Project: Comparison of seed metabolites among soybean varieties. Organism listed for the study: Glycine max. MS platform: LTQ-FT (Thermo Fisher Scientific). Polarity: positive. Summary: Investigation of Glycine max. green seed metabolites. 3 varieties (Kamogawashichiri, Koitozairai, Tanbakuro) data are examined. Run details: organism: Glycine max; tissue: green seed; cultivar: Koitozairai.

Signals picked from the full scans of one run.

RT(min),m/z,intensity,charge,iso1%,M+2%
4.97,423.955,5.4e3,-,-,-
4.97,562.316,1.8e3,-,-,-
5.00,265.006,4.3e3,-,-,-
5.00,1494.522,4.1e3,-,-,-
5.00,169.046,3.9e3,-,-,-
5.03,265.020,4.6e3,-,-,-
5.03,610.285,4.4e3,-,-,-
5.03,197.042,3.6e3,-,-,-
5.03,378.040,2.6e3,-,-,-
5.03,192.057,2.0e3,-,-,-
5.06,265.011,4.4e3,-,-,-
5.06,267.013,4.2e3,-,-,-
5.06,548.270,2.8e3,-,-,-
5.06,197.038,1.9e3,-,-,-
5.21,378.025,1.3e3,-,-,-
5.21,304.634,7.5e2,-,-,-
5.25,376.028,1.4e3,-,-,-
5.30,1101.614,1.8e3,-,-,-
5.30,1101.744,1.6e3,-,-,-
5.30,324.207,1.4e3,-,-,-
5.30,1102.787,1.2e3,-,-,-
5.30,379.038,1.2e3,-,-,-
5.35,235.181,4.5e3,-,-,-
5.40,235.177,8.9e2,-,-,-
5.48,1139.699,5.0e3,1,75,27
5.48,206.885,4.0e3,-,-,-
5.48,526.759,2.3e3,-,-,-
5.52,710.751,5.0e3,-,-,-
5.52,1139.566,3.3e3,1,68,-
5.52,292.848,1.7e3,-,-,-
5.59,206.886,5.9e3,-,-,-
5.59,458.756,2.7e3,-,-,-
5.59,1139.785,2.3e3,-,-,-
5.59,168.930,2.2e3,-,-,-
5.59,290.844,1.9e3,-,-,-
5.59,458.763,1.7e3,-,-,-
5.59,290.835,1.5e3,-,-,-
5.63,753.634,4.8e3,-,-,-
5.63,1046.501,4.4e3,-,-,-
5.63,429.240,3.5e3,-,-,-
